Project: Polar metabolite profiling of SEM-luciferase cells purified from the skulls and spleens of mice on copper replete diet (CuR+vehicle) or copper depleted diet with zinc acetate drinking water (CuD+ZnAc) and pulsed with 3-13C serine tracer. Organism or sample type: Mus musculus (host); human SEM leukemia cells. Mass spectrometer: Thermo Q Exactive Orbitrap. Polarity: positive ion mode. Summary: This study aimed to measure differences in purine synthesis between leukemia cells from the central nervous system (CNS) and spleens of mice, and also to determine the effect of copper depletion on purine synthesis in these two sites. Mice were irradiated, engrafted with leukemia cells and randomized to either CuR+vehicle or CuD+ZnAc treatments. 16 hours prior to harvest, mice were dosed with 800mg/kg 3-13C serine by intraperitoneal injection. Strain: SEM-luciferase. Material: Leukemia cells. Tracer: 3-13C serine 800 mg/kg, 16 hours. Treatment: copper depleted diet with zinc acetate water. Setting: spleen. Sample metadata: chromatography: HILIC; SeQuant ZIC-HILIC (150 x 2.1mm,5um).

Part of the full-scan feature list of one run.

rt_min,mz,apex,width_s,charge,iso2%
2.46,216.156,3.0e5,8,-,-
2.46,505.381,2.8e5,8,-,-
2.46,461.332,2.8e5,37,-,-
2.46,820.589,2.7e5,25,-,-
2.46,675.643,2.6e5,18,-,-
2.46,453.342,2.6e5,6,-,-
2.46,512.382,2.6e5,13,-,-
2.46,84.620,2.5e5,21,-,-
2.46,352.289,2.4e5,11,-,-
2.46,158.117,2.0e5,18,-,-
2.48,149.070,9.1e5,14,-,-
2.48,475.045,4.9e5,17,-,-
2.48,514.898,3.9e5,22,-,-
2.48,369.219,3.4e5,22,-,-
2.48,291.243,3.1e5,14,-,-
2.48,213.085,2.9e5,9,-,-
2.48,308.268,2.9e5,11,-,-
2.48,217.101,2.9e5,8,-,-
2.48,468.360,2.8e5,29,-,-
2.48,284.925,2.7e5,22,-,-
2.48,818.573,1.9e5,9,-,-
2.49,430.240,4.0e5,48,-,-
2.49,440.333,3.7e5,13,-,-
2.49,672.876,3.4e5,20,-,-
2.49,332.135,3.1e5,9,-,-
2.49,315.111,2.9e5,7,-,-
2.49,316.198,2.2e5,17,-,-
2.51,304.200,6.2e5,20,-,-
2.51,182.164,4.0e5,67,-,-
2.51,152.070,3.1e5,33,-,-
2.51,780.428,3.1e5,9,-,-
2.51,219.092,2.9e5,17,-,-
2.53,170.117,6.6e5,25,-,-
2.53,181.025,3.9e5,8,-,-
2.53,266.068,3.3e5,9,-,-
2.53,188.127,3.1e5,26,-,-
2.53,270.147,3.1e5,17,-,-
2.53,119.085,2.7e5,64,-,-
2.53,373.296,2.6e5,15,-,-
2.53,286.191,2.4e5,10,-,-
2.53,233.181,2.2e5,6,-,-
2.53,272.178,2.0e5,7,-,-
2.55,168.122,6.9e5,11,-,-
2.55,196.154,4.4e5,9,-,-
2.55,308.941,3.9e5,31,-,-
2.55,303.235,3.2e5,10,-,-
2.55,697.407,2.8e5,9,-,-
2.57,130.086,9.3e5,13,-,-
2.57,298.174,4.3e5,17,-,-
2.57,400.283,4.0e5,69,-,-
2.57,259.194,3.2e5,17,-,-
2.57,89.059,2.5e5,5,-,-
2.59,295.200,3.1e5,14,-,-
2.59,163.132,2.6e5,24,-,-
2.63,298.085,4.8e5,14,-,-
2.63,253.122,4.5e5,21,-,-
2.63,218.208,3.6e5,7,-,-
2.63,210.183,2.9e5,20,-,-
2.63,100.075,2.8e5,17,-,-
2.63,424.341,2.8e5,7,-,-
2.63,206.137,2.7e5,11,-,-
2.63,240.092,2.4e5,7,-,-
2.63,614.450,2.3e5,18,-,-
2.63,344.282,2.2e5,16,-,-
2.63,84.620,2.1e5,42,-,-
2.63,621.406,1.7e5,15,-,-
2.65,358.351,4.3e5,63,-,-
2.65,142.122,4.0e5,36,-,-
2.65,288.218,3.8e5,15,-,-
2.65,213.166,2.8e5,16,-,-
2.65,502.011,2.8e5,7,-,-
2.65,244.148,2.6e5,30,-,-
2.65,371.307,2.6e5,11,-,-
2.65,473.250,2.6e5,7,-,-
2.65,355.324,2.3e5,40,-,-
2.65,461.181,2.2e5,30,-,-
2.65,253.094,2.1e5,10,-,-
2.65,243.201,2.1e5,8,-,-
2.65,512.383,1.8e5,9,-,-
2.67,504.857,5.3e5,13,-,-
2.67,619.130,4.3e5,51,-,-
2.67,208.152,3.5e5,14,-,-
2.67,90.066,3.1e5,18,-,-
2.67,371.209,3.0e5,9,-,-
2.67,577.380,2.8e5,38,-,-
2.67,550.309,2.8e5,8,-,-
2.67,731.573,2.3e5,10,-,-
2.67,723.480,2.2e5,21,-,-
2.67,797.556,2.1e5,8,-,-
2.69,348.049,3.2e5,11,-,-
2.69,453.318,2.9e5,6,-,-
2.69,384.204,2.3e5,8,-,-
2.69,793.562,2.1e5,22,-,-
2.71,360.258,3.2e5,9,-,-
2.71,216.156,2.7e5,13,-,-
2.71,498.849,2.6e5,21,-,-
2.71,462.265,2.6e5,7,-,-
2.71,243.093,2.0e5,8,-,-
2.72,505.948,2.8e5,17,3,-
2.72,226.078,1.9e5,8,-,-
2.74,445.026,2.0e5,6,-,-
2.76,98.071,9.7e5,8,-,-
2.76,155.081,7.6e5,13,-,-
2.76,158.096,2.8e5,67,-,-
2.76,229.150,2.8e5,21,-,-
2.76,219.054,2.8e5,20,-,-
2.76,137.070,2.5e5,9,-,-
2.76,179.142,2.3e5,17,-,-
2.76,288.226,2.2e5,7,-,-
2.76,156.101,2.0e5,11,-,-
2.76,152.106,1.7e5,8,-,-
2.78,126.054,2.5e5,9,-,-
2.80,386.219,2.5e5,16,-,-
2.82,900.832,9.0e5,11,1,42
2.82,170.092,4.3e5,17,-,-
2.82,460.212,2.1e5,9,-,-
2.84,905.866,7.0e5,15,1,33
2.84,910.821,6.7e5,11,1,36
2.84,153.065,3.0e5,18,-,-
2.84,290.259,2.5e5,21,-,-
2.84,342.196,2.3e5,33,-,-
2.84,186.148,2.3e5,34,-,-
2.84,518.223,2.0e5,10,-,-
2.84,173.132,2.0e5,9,-,-
2.84,422.955,1.8e5,7,-,-
2.86,523.921,4.1e5,18,-,-
2.86,207.016,3.9e5,65,-,-
2.86,483.879,3.7e5,24,-,-
2.86,231.079,3.4e5,18,-,-
2.86,104.070,3.2e5,28,-,-
2.86,188.091,2.8e5,14,-,-
2.86,358.191,2.7e5,8,-,-
2.86,894.823,2.3e5,9,-,-
2.86,234.129,2.2e5,17,-,-
2.88,870.857,3.1e5,10,-,-
2.88,506.224,2.0e5,15,-,-
2.88,458.281,1.8e5,11,-,-
2.90,166.097,3.3e5,32,-,-
2.90,240.065,2.3e5,6,-,-
2.90,752.485,2.2e5,17,-,-
2.92,209.100,4.9e5,20,-,-
2.92,254.154,4.2e5,22,-,-
2.92,484.871,3.8e5,22,-,-
2.92,279.049,3.1e5,15,-,-
2.92,416.190,2.9e5,22,-,-
2.92,468.360,2.7e5,38,-,-
2.92,87.399,2.6e5,24,-,-
2.92,877.891,2.3e5,8,-,-
2.92,774.602,1.8e5,14,-,-
2.93,486.975,6.1e5,18,-,-
2.93,665.430,3.2e5,53,-,-
2.93,160.132,2.8e5,13,-,-
2.93,836.514,2.4e5,17,-,-
2.93,533.353,2.4e5,16,-,-
2.93,283.069,2.0e5,16,-,-
2.93,112.075,1.8e5,37,-,-
2.93,736.509,1.7e5,9,-,-
2.95,195.076,2.7e5,18,-,-
2.95,111.493,2.6e5,37,-,-
2.97,650.434,4.2e5,70,-,-
2.97,750.375,4.0e5,17,-,-
2.97,627.500,2.6e5,31,-,-
2.97,700.494,2.5e5,21,-,-
2.97,789.515,2.4e5,19,-,-
2.97,614.450,2.3e5,69,-,-
2.97,148.096,2.2e5,10,-,-
2.97,752.374,2.2e5,14,-,-
2.97,483.379,1.8e5,9,-,-
2.97,797.556,1.8e5,26,-,-
2.99,445.699,2.6e5,18,-,-
3.01,842.924,7.5e5,28,-,-
3.01,258.072,6.3e5,40,-,-
3.01,445.994,5.4e5,28,-,-
3.01,838.884,3.3e5,14,-,-
3.01,731.573,2.3e5,10,-,-
3.01,154.049,2.3e5,68,-,-
3.01,193.001,2.2e5,23,-,-
3.01,267.076,2.1e5,39,-,-
3.01,294.106,2.0e5,69,-,-
3.01,217.101,2.0e5,16,-,-
3.01,336.296,1.7e5,9,-,-
3.03,97.076,1.0e6,6,-,-
3.03,240.097,8.3e5,13,-,-
3.03,844.407,7.8e5,41,1,-
3.03,122.071,4.9e5,52,-,-
3.03,136.086,4.4e5,30,-,-
3.03,261.123,4.2e5,23,-,-
3.03,121.039,3.8e5,23,-,-
3.03,116.070,3.4e5,71,-,-
3.03,139.086,3.2e5,15,-,-
3.03,90.546,3.1e5,54,-,-
3.03,396.177,2.9e5,40,-,-
3.03,147.076,2.9e5,14,-,-
3.03,424.340,2.1e5,21,-,-
3.03,242.095,2.0e5,24,-,-
3.03,188.127,1.9e5,8,-,-
3.03,141.065,1.8e5,8,-,-
3.05,276.171,6.6e5,14,-,-
3.05,843.917,6.6e5,31,1,-
3.05,139.050,4.1e5,23,-,-
